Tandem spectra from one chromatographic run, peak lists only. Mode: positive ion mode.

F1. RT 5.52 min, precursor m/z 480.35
major (> 20 %) at m/z 104.107 / 125.000 / 181.026 / 184.073 / 240.099 / 480.346.
minor (≤ 20 %) at m/z 133.086 / 308.295 / 339.289.

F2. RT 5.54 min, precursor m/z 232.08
major (> 20 %) at m/z 105.034 / 197.012 / 215.022.
minor (≤ 20 %) at m/z 106.037 / 160.990 / 163.075 / 173.049 / 179.001 / 198.015.

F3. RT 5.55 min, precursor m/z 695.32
major (> 20 %) at m/z 105.034 / 163.075 / 311.057 / 335.166 / 353.176 / 365.136.
minor (≤ 20 %) at m/z 105.070 / 119.086 / 125.096 / 131.086 / 133.086 / 177.112 / 227.128 / 235.004 / 253.015 / 293.046 / 317.010 / 321.279 / 331.134 / 333.149 / 339.031 / 397.075 / 415.083 / 451.238 / 495.261 / 509.256 / 651.418 / 677.313.

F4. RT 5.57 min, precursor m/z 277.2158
major (> 20 %) at m/z 105.070 / 107.086 / 109.101 / 119.086 / 121.101 / 123.117 / 133.101 / 135.117 / 147.117 / 149.132 / 151.112 / 161.132 / 165.127 / 231.211 / 277.216.
minor (≤ 20 %) at m/z 109.065 / 117.070 / 123.081 / 125.096 / 131.085 / 135.080 / 157.101 / 163.148 / 171.116 / 175.148 / 179.142 / 185.132 / 259.206.

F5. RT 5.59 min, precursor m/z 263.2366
major (> 20 %) at m/z 109.101 / 119.086 / 121.101 / 123.117 / 133.101 / 135.117 / 147.117 / 149.132 / 161.132 / 175.148 / 245.226 / 263.236.
minor (≤ 20 %) at m/z 105.070 / 107.086 / 111.080 / 113.096 / 137.096 / 137.132 / 151.148 / 163.148 / 165.164 / 177.163 / 179.179 / 189.164 / 199.064 / 203.178 / 217.075 / 219.211.

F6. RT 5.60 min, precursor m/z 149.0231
major (> 20 %) at m/z 149.023.
minor (≤ 20 %) at m/z 105.034 / 111.044 / 121.028.

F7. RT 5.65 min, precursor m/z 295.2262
major (> 20 %) at m/z 105.070 / 107.086 / 109.102 / 119.086 / 121.101 / 125.096 / 133.101 / 135.117 / 147.117 / 149.132 / 151.112 / 161.132 / 249.221 / 277.216.
minor (≤ 20 %) at m/z 109.065 / 123.081 / 123.117 / 153.128 / 163.148 / 165.127 / 167.142 / 171.116 / 175.148 / 179.142 / 185.132 / 231.211 / 241.195 / 259.206.

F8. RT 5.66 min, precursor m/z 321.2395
major (> 20 %) at m/z 257.142 / 275.153 / 321.240.
minor (≤ 20 %) at m/z 105.094 / 109.101 / 118.030 / 209.942 / 239.132 / 293.163 / 303.229.

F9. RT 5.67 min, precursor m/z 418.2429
major (> 20 %) at m/z 141.018 / 159.029 / 169.013 / 187.024 / 215.018.
minor (≤ 20 %) at m/z 123.008 / 197.007 / 197.080 / 215.089 / 225.076 / 243.086 / 271.081 / 271.152 / 299.149.

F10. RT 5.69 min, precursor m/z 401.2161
major (> 20 %) at m/z 123.008 / 141.018 / 159.029 / 169.013 / 187.023.
minor (≤ 20 %) at m/z 113.024 / 115.039 / 143.034 / 151.003 / 197.008 / 197.081 / 215.018 / 225.075 / 243.086.

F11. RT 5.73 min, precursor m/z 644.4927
major (> 20 %) at m/z 133.086.
minor (≤ 20 %) at m/z 111.117 / 113.133 / 117.091 / 131.070 / 135.102 / 169.195 / 175.096 / 177.112 / 221.138 / 447.347.

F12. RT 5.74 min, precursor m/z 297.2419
major (> 20 %) at m/z 109.101 / 169.122.
minor (≤ 20 %) at m/z 107.086 / 119.086 / 121.101 / 123.117 / 127.112 / 131.086 / 133.101 / 135.117 / 137.096 / 137.132 / 145.101 / 147.117 / 149.132 / 153.127 / 155.143 / 159.117 / 161.132 / 163.148 / 173.132 / 183.137 / 191.143 / 233.227 / 243.210 / 251.236 / 261.221 / 279.231.

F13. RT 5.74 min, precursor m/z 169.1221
major (> 20 %) at m/z 169.122.
minor (≤ 20 %) at m/z 105.070 / 107.086 / 109.065 / 109.101 / 111.044 / 113.060 / 123.117 / 125.096 / 127.075 / 133.101 / 151.112.

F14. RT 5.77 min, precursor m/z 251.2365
major (> 20 %) at m/z 109.101 / 169.158 / 251.236.
minor (≤ 20 %) at m/z 107.086 / 111.117 / 121.101 / 123.117 / 127.112 / 135.117 / 137.133 / 139.111 / 141.127 / 149.132 / 151.148 / 153.127 / 155.143 / 183.174 / 195.175 / 233.226.

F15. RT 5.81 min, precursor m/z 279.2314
major (> 20 %) at m/z 107.086 / 109.101 / 121.101 / 135.117 / 153.127 / 279.231.
minor (≤ 20 %) at m/z 111.081 / 119.086 / 123.117 / 131.086 / 133.101 / 135.081 / 137.132 / 145.101 / 147.116 / 149.023 / 149.096 / 149.132 / 159.117 / 163.111 / 163.148 / 173.133 / 183.138 / 219.210 / 233.226 / 243.210 / 251.237 / 261.221.

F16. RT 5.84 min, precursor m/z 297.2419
major (> 20 %) at m/z 107.086 / 109.101 / 121.101 / 123.117 / 125.096 / 135.117 / 149.132 / 153.127 / 167.143 / 183.138 / 233.226 / 243.211 / 251.236 / 261.221.
minor (≤ 20 %) at m/z 111.081 / 131.085 / 137.096 / 137.132 / 147.117 / 149.096 / 151.148 / 159.117 / 161.132 / 163.148 / 169.159 / 173.133 / 177.163 / 279.232.

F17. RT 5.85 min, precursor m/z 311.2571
major (> 20 %) at m/z 107.086 / 109.101 / 121.101 / 123.117 / 135.117 / 311.255.
minor (≤ 20 %) at m/z 101.060 / 105.070 / 111.081 / 111.117 / 119.086 / 125.096 / 133.101 / 135.081 / 137.132 / 147.117 / 149.132 / 151.148 / 163.148 / 167.106 / 177.164 / 191.179 / 195.138 / 233.226 / 251.236.

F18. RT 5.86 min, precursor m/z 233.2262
major (> 20 %) at m/z 107.086 / 109.101 / 121.101 / 135.117 / 149.132 / 233.226.
minor (≤ 20 %) at m/z 123.117 / 137.132 / 151.148 / 163.148 / 165.164 / 177.163 / 191.180.

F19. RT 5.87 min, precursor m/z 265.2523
major (> 20 %) at m/z 107.086 / 109.101 / 111.117 / 121.101 / 123.117 / 135.117 / 149.132 / 163.148 / 247.242 / 265.252.
minor (≤ 20 %) at m/z 111.081 / 113.096 / 125.096 / 125.132 / 127.112 / 137.132 / 139.112 / 141.127 / 151.148 / 153.127 / 155.143 / 165.163 / 167.143 / 177.163 / 179.179 / 191.179 / 195.174 / 205.195.

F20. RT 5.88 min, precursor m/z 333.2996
major (> 20 %) at m/z 133.086 / 151.096.
minor (≤ 20 %) at m/z 107.071 / 111.117 / 113.133 / 114.046 / 125.132 / 127.149 / 148.156 / 149.059 / 150.062 / 199.911 / 269.142 / 287.151.

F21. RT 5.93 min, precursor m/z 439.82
major (> 20 %) at m/z 133.086 / 134.089.
minor (≤ 20 %) at m/z 102.068 / 109.101 / 111.117 / 113.133 / 117.091 / 124.081 / 127.148 / 131.070 / 151.096 / 152.099 / 177.112 / 178.115 / 195.122 / 239.149 / 240.152.

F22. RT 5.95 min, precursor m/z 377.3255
major (> 20 %) at m/z 133.086 / 195.123.
minor (≤ 20 %) at m/z 107.071 / 111.117 / 113.133 / 125.133 / 151.097 / 177.112 / 220.781 / 292.939.

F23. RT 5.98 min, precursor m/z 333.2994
major (> 20 %) at m/z 133.086 / 151.096.
minor (≤ 20 %) at m/z 107.071 / 113.343 / 171.389.

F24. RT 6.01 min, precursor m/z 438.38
major (> 20 %) at m/z 133.086 / 239.149.
minor (≤ 20 %) at m/z 111.117 / 113.133 / 117.091 / 125.132 / 127.148 / 151.096 / 177.112 / 195.123 / 421.351.

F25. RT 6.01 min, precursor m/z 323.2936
major (> 20 %) at m/z 105.070 / 107.086 / 109.101 / 111.117 / 113.060 / 119.086 / 121.101 / 123.117 / 133.101 / 135.117 / 147.117 / 149.132 / 161.132 / 323.293.
minor (≤ 20 %) at m/z 101.060 / 111.081 / 137.096 / 137.132 / 151.148 / 163.148 / 165.164 / 175.148 / 177.164 / 189.164 / 191.179 / 205.195 / 287.273 / 305.283.

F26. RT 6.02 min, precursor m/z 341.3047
major (> 20 %) at m/z 105.070 / 107.086 / 109.101 / 113.060 / 119.086 / 121.101 / 123.117 / 133.101 / 135.117 / 147.117 / 149.132 / 161.132 / 323.294.
minor (≤ 20 %) at m/z 101.060 / 111.081 / 111.117 / 137.133 / 151.148 / 163.148 / 175.148 / 177.164 / 189.164 / 191.180 / 205.195 / 247.240 / 287.273 / 305.283 / 341.304.

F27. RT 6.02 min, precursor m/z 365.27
major (> 20 %) at m/z 102.068 / 133.086.
minor (≤ 20 %) at m/z 103.039 / 111.073 / 111.117 / 117.091 / 124.081 / 131.070 / 177.112 / 195.780.

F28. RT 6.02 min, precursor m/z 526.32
major (> 20 %) at m/z 133.086 / 341.304.
minor (≤ 20 %) at m/z 106.050 / 111.117 / 113.133 / 117.091 / 123.116 / 125.132 / 127.148 / 131.070 / 141.164 / 155.010 / 173.021 / 177.112 / 183.211 / 195.123 / 221.137 / 239.149 / 283.173 / 327.201 / 354.298.

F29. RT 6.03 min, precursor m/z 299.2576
major (> 20 %) at m/z 107.086 / 109.101 / 111.117 / 123.117 / 133.101 / 141.127 / 245.226.
minor (≤ 20 %) at m/z 105.070 / 119.086 / 121.101 / 125.096 / 125.132 / 135.117 / 137.096 / 137.133 / 147.117 / 149.132 / 151.111 / 161.132 / 163.148 / 165.127 / 169.158 / 175.148 / 189.163 / 235.241 / 253.252 / 263.237 / 281.247.

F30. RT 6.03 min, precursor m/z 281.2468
major (> 20 %) at m/z 105.070 / 107.086 / 109.101 / 111.117 / 119.086 / 121.101 / 123.117 / 133.101 / 141.127 / 147.117 / 161.132 / 245.226.
minor (≤ 20 %) at m/z 111.081 / 123.081 / 125.096 / 135.117 / 137.096 / 137.132 / 149.132 / 151.112 / 151.148 / 163.148 / 165.127 / 169.158 / 175.148 / 179.143 / 189.164 / 263.236.

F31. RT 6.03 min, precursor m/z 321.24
major (> 20 %) at m/z 145.086 / 146.089 / 321.239.
minor (≤ 20 %) at m/z 202.152 / 231.219.

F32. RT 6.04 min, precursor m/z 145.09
major (> 20 %) at m/z 121.966 / 122.019.
minor (≤ 20 %) at m/z 103.956.

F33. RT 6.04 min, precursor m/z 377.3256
major (> 20 %) at m/z 133.086 / 195.122.
minor (≤ 20 %) at m/z 107.070 / 111.117 / 117.091 / 151.096 / 177.112.

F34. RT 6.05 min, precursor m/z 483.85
major (> 20 %) at m/z 133.086 / 134.089.
minor (≤ 20 %) at m/z 102.068 / 111.117 / 113.133 / 117.091 / 124.081 / 127.149 / 131.070 / 151.096 / 177.112 / 178.116 / 184.214 / 195.122 / 196.126 / 239.150 / 240.152 / 283.175 / 284.177.

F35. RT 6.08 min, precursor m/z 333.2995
major (> 20 %) at m/z 133.086 / 151.096.
minor (≤ 20 %) at m/z 107.071 / 111.117 / 150.187 / 197.015 / 267.129 / 323.286.

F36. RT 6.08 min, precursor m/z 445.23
major (> 20 %) at m/z 179.068 / 259.034 / 315.096 / 333.107 / 343.164 / 389.169 / 445.232.
minor (≤ 20 %) at m/z 123.005 / 177.028 / 202.971 / 213.027 / 215.044 / 231.039 / 233.055 / 233.091 / 241.023 / 277.044 / 287.101 / 289.117 / 345.180 / 371.159.

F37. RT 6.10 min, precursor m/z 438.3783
major (> 20 %) at m/z 133.086 / 239.148.
minor (≤ 20 %) at m/z 107.071 / 111.117 / 113.133 / 117.091 / 127.148 / 151.096 / 177.112 / 183.210 / 195.122 / 421.353.

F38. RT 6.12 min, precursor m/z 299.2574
major (> 20 %) at m/z 105.070 / 107.086 / 109.101 / 111.117 / 119.086 / 121.101 / 123.117 / 133.101 / 135.117 / 137.096 / 137.132 / 141.127 / 147.117 / 149.132 / 151.111 / 155.143 / 161.132 / 163.148 / 165.127 / 175.148 / 179.143 / 189.163 / 245.226 / 263.237.
minor (≤ 20 %) at m/z 125.132 / 139.112 / 151.147 / 193.158.

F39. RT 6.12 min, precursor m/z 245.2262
major (> 20 %) at m/z 119.086 / 133.101 / 147.117 / 161.132 / 175.148 / 245.226.
minor (≤ 20 %) at m/z 105.070 / 107.086 / 109.101 / 117.070 / 121.101 / 123.117 / 125.096 / 135.117 / 137.132 / 149.132 / 151.148 / 163.148 / 177.164 / 189.111 / 189.163 / 203.179 / 217.194.

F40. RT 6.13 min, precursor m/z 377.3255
major (> 20 %) at m/z 133.086 / 195.122.
minor (≤ 20 %) at m/z 107.071 / 111.117 / 151.097 / 172.997 / 177.112 / 213.034 / 276.259 / 282.044.

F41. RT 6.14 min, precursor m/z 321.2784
major (> 20 %) at m/z 105.070 / 107.086 / 109.101 / 113.060 / 119.086 / 121.101 / 123.117 / 131.085 / 133.101 / 135.117 / 145.101 / 147.117 / 149.132 / 321.278.
minor (≤ 20 %) at m/z 117.070 / 123.081 / 137.096 / 137.133 / 151.148 / 159.117 / 161.132 / 163.148 / 173.132 / 175.148 / 177.163 / 189.163 / 285.258 / 303.268.

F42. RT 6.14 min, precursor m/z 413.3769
major (> 20 %) at m/z 109.101 / 133.101 / 147.117 / 159.117 / 161.132 / 173.132 / 213.163 / 255.210 / 395.367 / 413.378.
minor (≤ 20 %) at m/z 105.070 / 107.086 / 111.117 / 119.086 / 121.101 / 123.117 / 131.085 / 135.117 / 145.101 / 149.132 / 175.148 / 177.127 / 187.148 / 199.148 / 201.163 / 215.179 / 227.179 / 241.194.

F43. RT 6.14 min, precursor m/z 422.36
major (> 20 %) at m/z 133.086 / 134.089 / 180.989.
minor (≤ 20 %) at m/z 103.040 / 107.071 / 108.871 / 117.091 / 151.096 / 152.100 / 152.995 / 162.979 / 163.096 / 177.112 / 178.115 / 195.122 / 196.126 / 237.006 / 239.148 / 240.152 / 264.324 / 386.314 / 407.659.

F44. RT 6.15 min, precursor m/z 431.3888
major (> 20 %) at m/z 159.117 / 213.163 / 395.367 / 413.377.
minor (≤ 20 %) at m/z 105.070 / 107.086 / 109.101 / 111.117 / 121.101 / 123.117 / 133.086 / 133.101 / 135.117 / 145.101 / 147.117 / 149.132 / 151.075 / 161.132 / 163.148 / 173.132 / 177.127 / 187.148 / 199.148 / 201.163 / 215.179 / 227.179 / 241.195 / 255.210.

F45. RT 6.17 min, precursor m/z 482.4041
major (> 20 %) at m/z 133.086 / 177.112.
minor (≤ 20 %) at m/z 107.070 / 111.117 / 113.132 / 117.091 / 125.132 / 127.148 / 151.096 / 183.210 / 195.122 / 239.148 / 283.175.

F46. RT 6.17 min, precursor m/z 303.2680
major (> 20 %) at m/z 105.070 / 107.086 / 109.101 / 119.086 / 121.065 / 121.101 / 123.080 / 123.117 / 131.085 / 133.101 / 135.117 / 137.096 / 145.101 / 147.117 / 149.132 / 159.117 / 173.133 / 175.148 / 187.148 / 285.257 / 303.268.
minor (≤ 20 %) at m/z 103.039 / 111.117 / 117.070 / 145.086 / 161.131 / 163.148 / 189.164.

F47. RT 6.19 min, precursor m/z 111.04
major (> 20 %) at m/z 100.902.

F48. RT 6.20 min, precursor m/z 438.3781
major (> 20 %) at m/z 133.086.
minor (≤ 20 %) at m/z 111.117 / 113.133 / 117.091 / 127.148 / 151.096 / 177.112 / 183.211 / 195.122 / 239.149 / 421.353.

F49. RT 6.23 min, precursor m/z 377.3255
major (> 20 %) at m/z 133.086 / 195.123.
minor (≤ 20 %) at m/z 107.071 / 111.117 / 127.148 / 151.097 / 177.112 / 232.739 / 371.315.

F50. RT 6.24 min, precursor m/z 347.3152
major (> 20 %) at m/z 103.039 / 103.076 / 107.071 / 119.071 / 133.086 / 151.096.
minor (≤ 20 %) at m/z 109.102 / 119.910 / 161.095 / 174.128 / 238.147 / 295.915 / 325.213.

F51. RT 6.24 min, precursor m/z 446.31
major (> 20 %) at m/z 179.070 / 207.065 / 225.075.
minor (≤ 20 %) at m/z 101.024 / 125.060 / 133.086 / 151.075 / 197.081 / 207.138 / 235.133 / 253.143 / 281.138 / 382.355.

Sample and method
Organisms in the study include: Homo sapiens, Felis catus
MS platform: qExactive
Extract: 70% methanol swab extract
Method: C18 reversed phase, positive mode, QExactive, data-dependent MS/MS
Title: Fermentation Festival Samples GNPS
